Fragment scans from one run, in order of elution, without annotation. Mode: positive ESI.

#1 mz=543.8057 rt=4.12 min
Masse 106.0527 Int. 38; Masse 116.0719 Int. 1000; Masse 117.0699 Int. 94;
Masse 183.1517 Int. 46; Masse 197.1243 Int. 58; Masse 211.1489 Int. 61;
Masse 215.1409 Int. 73; Masse 217.1129 Int. 76; Masse 218.1255 Int. 53;
Masse 229.1533 Int. 632; Masse 230.1509 Int. 46; Masse 233.1125 Int. 39;
Masse 233.1424 Int. 111; Masse 245.1014 Int. 94; Masse 245.1316 Int. 42;
Masse 263.1441 Int. 39; Masse 306.1639 Int. 47; Masse 326.1846 Int. 56;
Masse 326.2019 Int. 53; Masse 358.1281 Int. 53; Masse 360.1894 Int. 46;
Masse 392.1755 Int. 90; Masse 399.1777 Int. 38; Masse 420.1580 Int. 41;
Masse 430.2189 Int. 57; Masse 475.2050 Int. 38; Masse 541.2262 Int. 39;
Masse 542.2889 Int. 58

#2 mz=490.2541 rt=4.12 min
Masse 86.0984 Int. 76; Masse 97.0292 Int. 74; Masse 120.0819 Int. 68;
Masse 132.0973 Int. 86; Masse 136.0711 Int. 100; Masse 148.0624 Int. 78;
Masse 173.0788 Int. 70; Masse 175.1121 Int. 71; Masse 189.1074 Int. 83;
Masse 213.1611 Int. 96; Masse 229.1560 Int. 1000; Masse 230.1614 Int. 120;
Masse 233.0880 Int. 72; Masse 244.0734 Int. 97; Masse 244.1343 Int. 124;
Masse 245.1267 Int. 81; Masse 251.2027 Int. 72; Masse 263.1352 Int. 82;
Masse 265.1482 Int. 74; Masse 285.1472 Int. 87; Masse 310.1162 Int. 74;
Masse 331.1719 Int. 98; Masse 342.1908 Int. 101; Masse 358.1651 Int. 76;
Masse 359.1731 Int. 145; Masse 376.1881 Int. 71; Masse 453.3521 Int. 75;
Masse 488.2593 Int. 107

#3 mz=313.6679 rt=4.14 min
Masse 116.0705 Int. 574; Masse 117.0751 Int. 40; Masse 160.0494 Int. 65;
Masse 173.1170 Int. 44; Masse 178.0625 Int. 134; Masse 179.1439 Int. 31;
Masse 183.1181 Int. 31; Masse 183.1497 Int. 49; Masse 188.0479 Int. 41;
Masse 200.1653 Int. 42; Masse 205.0750 Int. 39; Masse 206.0543 Int. 221;
Masse 207.0599 Int. 34; Masse 211.1497 Int. 70; Masse 217.0701 Int. 43;
Masse 255.1267 Int. 36; Masse 273.0752 Int. 40; Masse 273.1346 Int. 1000;
Masse 274.1097 Int. 30; Masse 274.1390 Int. 176; Masse 277.2175 Int. 63;
Masse 294.1477 Int. 27; Masse 295.2250 Int. 58; Masse 301.1260 Int. 437;
Masse 302.0579 Int. 39; Masse 302.1222 Int. 52; Masse 303.1319 Int. 25;
Masse 307.0659 Int. 26

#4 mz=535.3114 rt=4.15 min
Masse 96.0724 Int. 91; Masse 116.0728 Int. 235; Masse 180.1057 Int. 591;
Masse 181.0974 Int. 108; Masse 182.1168 Int. 251; Masse 183.1475 Int. 111;
Masse 194.1155 Int. 98; Masse 204.0880 Int. 116; Masse 209.1293 Int. 126;
Masse 211.1478 Int. 91; Masse 215.1352 Int. 143; Masse 229.1565 Int. 111;
Masse 230.1508 Int. 202; Masse 237.1988 Int. 270; Masse 245.1253 Int. 135;
Masse 246.1156 Int. 116; Masse 251.1534 Int. 89; Masse 265.1896 Int. 673;
Masse 286.1759 Int. 108; Masse 293.1823 Int. 1000; Masse 294.1954 Int. 360;
Masse 321.1363 Int. 103; Masse 321.1804 Int. 230; Masse 344.1792 Int. 96;
Masse 418.2315 Int. 123; Masse 419.2340 Int. 141; Masse 422.2294 Int. 93;
Masse 535.3123 Int. 738

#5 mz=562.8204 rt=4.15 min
Masse 84.0746 Int. 157; Masse 107.0482 Int. 160; Masse 116.0729 Int. 233;
Masse 171.1511 Int. 452; Masse 196.1038 Int. 152; Masse 199.1328 Int. 269;
Masse 216.1481 Int. 157; Masse 217.1302 Int. 322; Masse 227.1013 Int. 207;
Masse 229.1544 Int. 1000; Masse 236.1292 Int. 171; Masse 245.1016 Int. 245;
Masse 274.0534 Int. 186; Masse 310.2150 Int. 209; Masse 317.1344 Int. 167;
Masse 326.1836 Int. 181; Masse 342.1801 Int. 269; Masse 344.1801 Int. 845;
Masse 345.1226 Int. 188; Masse 345.1764 Int. 176; Masse 360.1848 Int. 152;
Masse 455.2579 Int. 500; Masse 456.2473 Int. 174; Masse 463.7319 Int. 169;
Masse 472.2270 Int. 157; Masse 509.7980 Int. 157; Masse 520.2737 Int. 174;
Masse 561.2480 Int. 205

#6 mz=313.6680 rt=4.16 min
Masse 86.0935 Int. 88; Masse 108.0450 Int. 63; Masse 116.0708 Int. 960;
Masse 117.0698 Int. 77; Masse 160.0491 Int. 59; Masse 161.0550 Int. 58;
Masse 166.1230 Int. 52; Masse 169.1365 Int. 45; Masse 178.0573 Int. 197;
Masse 183.0559 Int. 58; Masse 183.1483 Int. 100; Masse 188.0431 Int. 149;
Masse 200.1655 Int. 143; Masse 205.0739 Int. 51; Masse 206.0479 Int. 134;
Masse 208.0579 Int. 49; Masse 211.1387 Int. 72; Masse 213.1496 Int. 41;
Masse 231.0860 Int. 43; Masse 273.0872 Int. 77; Masse 273.1346 Int. 1000;
Masse 274.1338 Int. 276; Masse 277.2185 Int. 44; Masse 278.2161 Int. 50;
Masse 295.2290 Int. 123; Masse 301.1276 Int. 368; Masse 302.1254 Int. 107;
Masse 305.1505 Int. 43

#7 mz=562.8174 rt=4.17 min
Masse 84.0477 Int. 193; Masse 116.0667 Int. 150; Masse 118.0840 Int. 205;
Masse 136.0777 Int. 131; Masse 171.1536 Int. 382; Masse 179.0694 Int. 129;
Masse 194.1308 Int. 135; Masse 199.1056 Int. 253; Masse 199.1462 Int. 423;
Masse 217.1124 Int. 156; Masse 217.1308 Int. 228; Masse 227.1025 Int. 599;
Masse 229.1134 Int. 127; Masse 229.1530 Int. 460; Masse 230.1532 Int. 168;
Masse 231.1105 Int. 148; Masse 245.1244 Int. 421; Masse 295.1640 Int. 298;
Masse 296.1877 Int. 197; Masse 303.2043 Int. 140; Masse 314.1834 Int. 135;
Masse 316.0912 Int. 131; Masse 342.1812 Int. 402; Masse 344.1600 Int. 323;
Masse 344.1875 Int. 1000; Masse 361.1997 Int. 170; Masse 455.2695 Int. 133;
Masse 529.2927 Int. 154

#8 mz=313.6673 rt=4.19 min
Masse 90.0336 Int. 183; Masse 93.0729 Int. 116; Masse 109.1049 Int. 113;
Masse 113.0977 Int. 111; Masse 116.0725 Int. 222; Masse 119.0724 Int. 111;
Masse 121.0771 Int. 170; Masse 183.1535 Int. 196; Masse 185.1262 Int. 137;
Masse 195.0169 Int. 131; Masse 198.1376 Int. 134; Masse 200.1113 Int. 173;
Masse 200.1664 Int. 1000; Masse 201.1436 Int. 116; Masse 206.0470 Int. 134;
Masse 206.1995 Int. 57; Masse 227.1363 Int. 165; Masse 245.1282 Int. 67;
Masse 249.2297 Int. 162; Masse 266.1197 Int. 101; Masse 267.1528 Int. 67;
Masse 269.0877 Int. 85; Masse 273.1346 Int. 562; Masse 277.2137 Int. 85;
Masse 283.1187 Int. 126; Masse 295.2263 Int. 137; Masse 301.1394 Int. 142;
Masse 308.9422 Int. 54

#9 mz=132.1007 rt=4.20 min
Masse 86.0964 Int. 121; Masse 132.1024 Int. 1000

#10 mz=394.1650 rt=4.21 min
Masse 144.0386 Int. 89; Masse 161.0888 Int. 100; Masse 166.0745 Int. 115;
Masse 167.0424 Int. 97; Masse 168.0863 Int. 150; Masse 210.1203 Int. 96;
Masse 235.0786 Int. 71; Masse 248.1294 Int. 90; Masse 258.1264 Int. 125;
Masse 260.1420 Int. 82; Masse 262.1421 Int. 111; Masse 277.1611 Int. 72;
Masse 280.1844 Int. 72; Masse 288.1409 Int. 172; Masse 292.1367 Int. 88;
Masse 304.0882 Int. 104; Masse 304.1176 Int. 197; Masse 304.1336 Int. 182;
Masse 305.1344 Int. 100; Masse 316.1328 Int. 215; Masse 330.1472 Int. 140;
Masse 333.1320 Int. 78; Masse 334.1372 Int. 414; Masse 335.1412 Int. 215;
Masse 376.1656 Int. 122; Masse 377.1058 Int. 92; Masse 392.1881 Int. 75;
Masse 394.1615 Int. 1000

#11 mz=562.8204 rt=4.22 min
Masse 76.0422 Int. 153; Masse 116.0730 Int. 171; Masse 118.0891 Int. 292;
Masse 171.1543 Int. 287; Masse 175.1082 Int. 214; Masse 195.1180 Int. 223;
Masse 197.1231 Int. 296; Masse 199.1010 Int. 171; Masse 199.1437 Int. 809;
Masse 200.1400 Int. 189; Masse 205.0852 Int. 162; Masse 205.1292 Int. 153;
Masse 208.1028 Int. 210; Masse 209.1022 Int. 219; Masse 227.1012 Int. 257;
Masse 229.1176 Int. 246; Masse 229.1595 Int. 624; Masse 230.1102 Int. 203;
Masse 233.1337 Int. 194; Masse 245.1077 Int. 216; Masse 245.1344 Int. 164;
Masse 258.1051 Int. 178; Masse 289.1234 Int. 212; Masse 342.1831 Int. 440;
Masse 344.1842 Int. 1000; Masse 345.1801 Int. 346; Masse 361.1976 Int. 205;
Masse 472.2860 Int. 435

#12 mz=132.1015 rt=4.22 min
Masse 86.0961 Int. 189; Masse 86.2356 Int. 32; Masse 132.1000 Int. 1000

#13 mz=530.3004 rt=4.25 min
Masse 116.0570 Int. 131; Masse 155.0827 Int. 106; Masse 162.0934 Int. 86;
Masse 171.1058 Int. 84; Masse 173.0753 Int. 89; Masse 200.1380 Int. 95;
Masse 211.1544 Int. 82; Masse 217.1174 Int. 94; Masse 224.0322 Int. 86;
Masse 229.1042 Int. 105; Masse 229.1560 Int. 1000; Masse 230.0979 Int. 98;
Masse 234.1245 Int. 90; Masse 241.1067 Int. 97; Masse 245.1060 Int. 119;
Masse 272.1844 Int. 86; Masse 277.1309 Int. 81; Masse 284.1882 Int. 81;
Masse 300.1469 Int. 90; Masse 316.1252 Int. 89; Masse 323.1925 Int. 95;
Masse 324.1819 Int. 105; Masse 325.1876 Int. 90; Masse 339.1591 Int. 84;
Masse 410.2346 Int. 116; Masse 528.2595 Int. 82; Masse 528.2961 Int. 82;
Masse 530.2985 Int. 539

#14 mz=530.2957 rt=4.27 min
Masse 91.0490 Int. 211; Masse 195.1184 Int. 193; Masse 223.0474 Int. 135;
Masse 229.1522 Int. 1000; Masse 230.1213 Int. 129; Masse 230.1656 Int. 132;
Masse 233.1362 Int. 184; Masse 245.0993 Int. 172; Masse 253.8054 Int. 146;
Masse 254.1735 Int. 172; Masse 263.1474 Int. 313; Masse 271.1440 Int. 634;
Masse 275.1659 Int. 263; Masse 279.1313 Int. 231; Masse 285.1902 Int. 135;
Masse 289.0027 Int. 178; Masse 308.1838 Int. 143; Masse 309.1821 Int. 152;
Masse 316.1884 Int. 149; Masse 373.1751 Int. 140; Masse 397.1978 Int. 205;
Masse 415.2229 Int. 143; Masse 430.2335 Int. 129; Masse 451.1089 Int. 135;
Masse 467.2766 Int. 129; Masse 514.3295 Int. 172; Masse 528.2203 Int. 143;
Masse 530.3027 Int. 875

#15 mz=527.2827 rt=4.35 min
Masse 116.0677 Int. 68; Masse 117.0651 Int. 42; Masse 158.1293 Int. 44;
Masse 172.0698 Int. 63; Masse 183.1267 Int. 46; Masse 200.0712 Int. 460;
Masse 201.0725 Int. 162; Masse 215.1396 Int. 54; Masse 219.0984 Int. 36;
Masse 221.0436 Int. 36; Masse 229.1537 Int. 502; Masse 230.1488 Int. 46;
Masse 235.1222 Int. 45; Masse 244.1006 Int. 44; Masse 244.1291 Int. 74;
Masse 251.1458 Int. 37; Masse 255.1217 Int. 42; Masse 263.1461 Int. 37;
Masse 271.1415 Int. 272; Masse 299.1398 Int. 1000; Masse 300.1429 Int. 201;
Masse 325.2353 Int. 58; Masse 345.1604 Int. 36; Masse 376.2294 Int. 43;
Masse 399.2069 Int. 42; Masse 408.1293 Int. 36; Masse 455.2701 Int. 42;
Masse 527.2853 Int. 65

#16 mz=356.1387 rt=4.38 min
Masse 96.0886 Int. 305; Masse 120.0709 Int. 182; Masse 130.0381 Int. 177;
Masse 177.0755 Int. 284; Masse 183.1738 Int. 551; Masse 185.0741 Int. 241;
Masse 194.0739 Int. 219; Masse 197.0758 Int. 257; Masse 199.0767 Int. 225;
Masse 211.0305 Int. 246; Masse 228.1505 Int. 187; Masse 229.1596 Int. 198;
Masse 233.0915 Int. 257; Masse 252.0990 Int. 284; Masse 253.0428 Int. 225;
Masse 261.1320 Int. 294; Masse 280.1110 Int. 390; Masse 280.1489 Int. 257;
Masse 281.1470 Int. 214; Masse 292.0790 Int. 182; Masse 292.1024 Int. 214;
Masse 293.0756 Int. 182; Masse 308.1393 Int. 1000; Masse 309.1425 Int. 471;
Masse 310.1234 Int. 396; Masse 317.1126 Int. 364; Masse 344.1846 Int. 449;
Masse 354.0985 Int. 305

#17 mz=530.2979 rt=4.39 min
Masse 116.0727 Int. 127; Masse 127.0861 Int. 131; Masse 171.1444 Int. 142;
Masse 183.1503 Int. 100; Masse 200.0652 Int. 109; Masse 219.1265 Int. 102;
Masse 229.1153 Int. 299; Masse 229.1526 Int. 1000; Masse 244.1279 Int. 116;
Masse 254.1560 Int. 102; Masse 256.1378 Int. 118; Masse 265.0880 Int. 102;
Masse 267.1224 Int. 131; Masse 275.1552 Int. 155; Masse 284.1166 Int. 102;
Masse 296.0383 Int. 102; Masse 300.0900 Int. 146; Masse 321.0946 Int. 96;
Masse 341.1740 Int. 127; Masse 370.1374 Int. 103; Masse 391.2162 Int. 155;
Masse 426.2040 Int. 111; Masse 427.2867 Int. 105; Masse 500.2971 Int. 151;
Masse 512.3073 Int. 113; Masse 513.2285 Int. 102; Masse 528.6568 Int. 98;
Masse 530.3019 Int. 526

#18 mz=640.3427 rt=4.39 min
Masse 120.0757 Int. 166; Masse 129.1013 Int. 278; Masse 167.0671 Int. 164;
Masse 183.1474 Int. 192; Masse 199.0859 Int. 164; Masse 201.1179 Int. 178;
Masse 202.0632 Int. 192; Masse 211.1465 Int. 248; Masse 229.1574 Int. 661;
Masse 244.1000 Int. 182; Masse 287.1497 Int. 1000; Masse 315.1428 Int. 404;
Masse 326.2064 Int. 794; Masse 327.2123 Int. 168; Masse 328.2063 Int. 164;
Masse 334.1337 Int. 168; Masse 359.6762 Int. 168; Masse 360.1823 Int. 173;
Masse 373.1678 Int. 178; Masse 376.2003 Int. 189; Masse 412.1921 Int. 241;
Masse 417.1904 Int. 175; Masse 473.2833 Int. 213; Masse 497.2831 Int. 269;
Masse 525.2812 Int. 586; Masse 526.2535 Int. 180; Masse 594.2888 Int. 171;
Masse 637.3460 Int. 210

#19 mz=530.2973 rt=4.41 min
Masse 116.0772 Int. 483; Masse 132.0944 Int. 318; Masse 132.1077 Int. 369;
Masse 133.1025 Int. 162; Masse 155.0832 Int. 170; Masse 155.1117 Int. 156;
Masse 173.0853 Int. 153; Masse 180.1184 Int. 148; Masse 184.0740 Int. 159;
Masse 194.1226 Int. 168; Masse 226.0814 Int. 156; Masse 229.1448 Int. 758;
Masse 230.1543 Int. 389; Masse 231.1452 Int. 284; Masse 241.1366 Int. 165;
Masse 244.1331 Int. 168; Masse 255.0948 Int. 156; Masse 287.0689 Int. 196;
Masse 314.1207 Int. 165; Masse 316.1210 Int. 202; Masse 316.1432 Int. 168;
Masse 338.1066 Int. 188; Masse 353.1487 Int. 219; Masse 366.1918 Int. 159;
Masse 387.1965 Int. 193; Masse 398.1687 Int. 233; Masse 424.2591 Int. 176;
Masse 530.2925 Int. 1000

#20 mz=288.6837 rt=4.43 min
Masse 86.0802 Int. 172; Masse 86.1006 Int. 197; Masse 110.0753 Int. 715;
Masse 111.0707 Int. 150; Masse 116.0733 Int. 639; Masse 138.0681 Int. 175;
Masse 175.1040 Int. 157; Masse 183.1467 Int. 131; Masse 185.0409 Int. 270;
Masse 223.1568 Int. 303; Masse 251.1456 Int. 1000; Masse 252.9762 Int. 51;
Masse 287.0670 Int. 146

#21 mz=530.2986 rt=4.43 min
Masse 114.0961 Int. 149; Masse 132.1053 Int. 144; Masse 142.0660 Int. 171;
Masse 155.0557 Int. 125; Masse 155.0748 Int. 139; Masse 173.1375 Int. 159;
Masse 183.0722 Int. 125; Masse 219.1405 Int. 135; Masse 229.1551 Int. 1000;
Masse 230.1549 Int. 192; Masse 239.0081 Int. 151; Masse 239.1258 Int. 132;
Masse 245.1041 Int. 171; Masse 257.0901 Int. 151; Masse 273.1507 Int. 161;
Masse 274.1515 Int. 195; Masse 292.1219 Int. 137; Masse 325.1700 Int. 154;
Masse 330.0666 Int. 142; Masse 332.1971 Int. 142; Masse 335.1110 Int. 139;
Masse 335.1816 Int. 147; Masse 370.0516 Int. 147; Masse 380.1689 Int. 132;
Masse 398.1865 Int. 130; Masse 402.2147 Int. 163; Masse 468.2369 Int. 130;
Masse 530.2974 Int. 964

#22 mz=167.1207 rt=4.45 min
Masse 120.0517 Int. 115; Masse 144.0043 Int. 263; Masse 149.1057 Int. 103;
Masse 151.0956 Int. 243; Masse 167.1176 Int. 1000

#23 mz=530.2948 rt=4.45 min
Masse 102.0471 Int. 350; Masse 116.0580 Int. 131; Masse 116.0764 Int. 242;
Masse 129.0535 Int. 131; Masse 155.0808 Int. 256; Masse 162.1220 Int. 120;
Masse 177.0650 Int. 134; Masse 194.1272 Int. 117; Masse 200.1430 Int. 207;
Masse 207.1126 Int. 275; Masse 207.1411 Int. 117; Masse 217.1353 Int. 164;
Masse 229.0802 Int. 143; Masse 229.1566 Int. 1000; Masse 231.0732 Int. 155;
Masse 255.1161 Int. 207; Masse 258.1199 Int. 115; Masse 280.1479 Int. 204;
Masse 284.1110 Int. 153; Masse 284.1379 Int. 225; Masse 302.1487 Int. 117;
Masse 307.1009 Int. 157; Masse 339.0831 Int. 127; Masse 350.1440 Int. 124;
Masse 370.2457 Int. 115; Masse 453.2106 Int. 155; Masse 478.2122 Int. 200;
Masse 491.1919 Int. 127

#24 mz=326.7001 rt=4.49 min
Masse 84.0804 Int. 195; Masse 101.0679 Int. 181; Masse 117.0775 Int. 208;
Masse 138.0845 Int. 164; Masse 149.1043 Int. 121; Masse 175.0941 Int. 191;
Masse 182.0680 Int. 138; Masse 185.1605 Int. 379; Masse 186.1585 Int. 40;
Masse 197.1175 Int. 178; Masse 211.1397 Int. 141; Masse 213.1610 Int. 1000;
Masse 220.0996 Int. 64; Masse 237.1133 Int. 164; Masse 241.0602 Int. 164;
Masse 242.0707 Int. 144; Masse 244.1315 Int. 674; Masse 267.1743 Int. 138;
Masse 271.1485 Int. 151; Masse 279.1505 Int. 144; Masse 279.9183 Int. 161;
Masse 285.1287 Int. 87; Masse 293.2093 Int. 198; Masse 325.1751 Int. 269

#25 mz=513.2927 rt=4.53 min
Masse 101.0712 Int. 95; Masse 117.0896 Int. 128; Masse 122.0255 Int. 120;
Masse 136.0771 Int. 94; Masse 148.0639 Int. 119; Masse 164.0078 Int. 104;
Masse 171.1470 Int. 106; Masse 174.1254 Int. 248; Masse 181.0915 Int. 94;
Masse 199.1350 Int. 97; Masse 209.1054 Int. 103; Masse 213.1260 Int. 263;
Masse 222.1299 Int. 103; Masse 229.1515 Int. 155; Masse 245.1158 Int. 1000;
Masse 246.1107 Int. 173; Masse 250.1093 Int. 119; Masse 254.1467 Int. 95;
Masse 262.1717 Int. 104; Masse 275.1614 Int. 126; Masse 295.1557 Int. 394;
Masse 303.1587 Int. 108; Masse 342.1835 Int. 223; Masse 380.1611 Int. 104;
Masse 416.7255 Int. 171; Masse 455.2715 Int. 130; Masse 456.2413 Int. 115;
Masse 483.2989 Int. 99

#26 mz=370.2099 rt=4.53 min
Masse 86.0963 Int. 43; Masse 132.1045 Int. 53; Masse 160.0414 Int. 56;
Masse 178.0588 Int. 70; Masse 183.1510 Int. 92; Masse 184.1417 Int. 24;
Masse 188.0456 Int. 67; Masse 189.0547 Int. 26; Masse 206.0537 Int. 200;
Masse 217.0704 Int. 29; Masse 229.1026 Int. 30; Masse 229.1555 Int. 1000;
Masse 230.1225 Int. 27; Masse 230.1565 Int. 121; Masse 233.0634 Int. 27;
Masse 249.1003 Int. 26; Masse 256.1344 Int. 49; Masse 273.0817 Int. 62;
Masse 273.1331 Int. 937; Masse 274.1367 Int. 167; Masse 275.1448 Int. 42;
Masse 286.1191 Int. 29; Masse 301.1280 Int. 363; Masse 302.1343 Int. 96;
Masse 311.0998 Int. 24; Masse 339.1989 Int. 48; Masse 342.2430 Int. 30;
Masse 352.2902 Int. 23

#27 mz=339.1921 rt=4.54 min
Masse 132.1003 Int. 206; Masse 139.0536 Int. 171; Masse 143.1158 Int. 206;
Masse 166.0802 Int. 206; Masse 171.1136 Int. 152; Masse 180.0941 Int. 265;
Masse 194.1192 Int. 420; Masse 197.1452 Int. 195; Masse 211.1164 Int. 206;
Masse 222.1152 Int. 179; Masse 227.0507 Int. 179; Masse 227.0851 Int. 350;
Masse 233.1205 Int. 183; Masse 245.1233 Int. 163; Masse 249.1835 Int. 163;
Masse 259.0724 Int. 148; Masse 279.0329 Int. 175; Masse 286.1418 Int. 121;
Masse 288.1932 Int. 214; Masse 292.1917 Int. 187; Masse 293.1902 Int. 206;
Masse 295.3292 Int. 195; Masse 311.1878 Int. 202; Masse 321.3190 Int. 315;
Masse 329.9390 Int. 198; Masse 332.1278 Int. 179; Masse 337.1633 Int. 479;
Masse 339.1895 Int. 1000

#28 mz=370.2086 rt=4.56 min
Masse 86.0974 Int. 80; Masse 105.0580 Int. 59; Masse 116.0596 Int. 48;
Masse 118.0814 Int. 56; Masse 131.0899 Int. 66; Masse 132.1000 Int. 68;
Masse 160.0542 Int. 85; Masse 169.1391 Int. 56; Masse 206.0604 Int. 91;
Masse 211.1196 Int. 48; Masse 211.1492 Int. 44; Masse 215.1584 Int. 56;
Masse 229.1534 Int. 739; Masse 230.1581 Int. 92; Masse 237.1461 Int. 44;
Masse 268.1313 Int. 46; Masse 271.1008 Int. 54; Masse 272.0712 Int. 44;
Masse 273.0992 Int. 123; Masse 273.1351 Int. 1000; Masse 274.1040 Int. 53;
Masse 274.1357 Int. 137; Masse 301.1328 Int. 341; Masse 302.1441 Int. 71;
Masse 305.0573 Int. 62; Masse 305.1584 Int. 76; Masse 319.2681 Int. 46;
Masse 340.2032 Int. 53

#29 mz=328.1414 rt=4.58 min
Masse 95.0791 Int. 88; Masse 132.1042 Int. 94; Masse 147.0783 Int. 145;
Masse 184.1061 Int. 80; Masse 185.1661 Int. 161; Masse 216.0925 Int. 93;
Masse 217.0983 Int. 85; Masse 224.1158 Int. 130; Masse 229.1065 Int. 97;
Masse 230.1118 Int. 103; Masse 238.0869 Int. 168; Masse 238.1118 Int. 123;
Masse 244.1042 Int. 98; Masse 244.1266 Int. 98; Masse 262.1869 Int. 122;
Masse 268.1122 Int. 402; Masse 275.1399 Int. 96; Masse 280.1108 Int. 120;
Masse 285.1006 Int. 77; Masse 289.1296 Int. 100; Masse 298.1277 Int. 281;
Masse 301.1249 Int. 97; Masse 310.1031 Int. 146; Masse 310.1225 Int. 146;
Masse 310.2195 Int. 110; Masse 311.1366 Int. 193; Masse 326.0277 Int. 85;
Masse 328.1376 Int. 1000

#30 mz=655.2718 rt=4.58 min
Masse 213.1254 Int. 26; Masse 238.1474 Int. 25; Masse 244.1301 Int. 136;
Masse 245.1203 Int. 40; Masse 301.1661 Int. 34; Masse 342.1827 Int. 25;
Masse 464.2219 Int. 48; Masse 465.2243 Int. 32; Masse 478.2343 Int. 43;
Masse 518.2566 Int. 25; Masse 523.2377 Int. 159; Masse 524.2271 Int. 33;
Masse 537.1980 Int. 29; Masse 537.2488 Int. 57; Masse 538.2495 Int. 31;
Masse 540.2642 Int. 24; Masse 560.2421 Int. 65; Masse 568.2722 Int. 26;
Masse 582.2317 Int. 26; Masse 596.1850 Int. 24; Masse 596.2668 Int. 157;
Masse 597.2748 Int. 38; Masse 597.3142 Int. 30; Masse 598.2584 Int. 28;
Masse 615.8806 Int. 24; Masse 652.3920 Int. 39; Masse 653.3773 Int. 43;
Masse 655.2728 Int. 1000

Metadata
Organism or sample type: Staphylococcus warneri
Instrument: maXis
Medium: Tryptic Soy Broth
Setting: healthy human skin isolate
Material: bacterial culture supernatant extract
Extract: methanol
Dataset: Staphylococcus healthy skin isolates
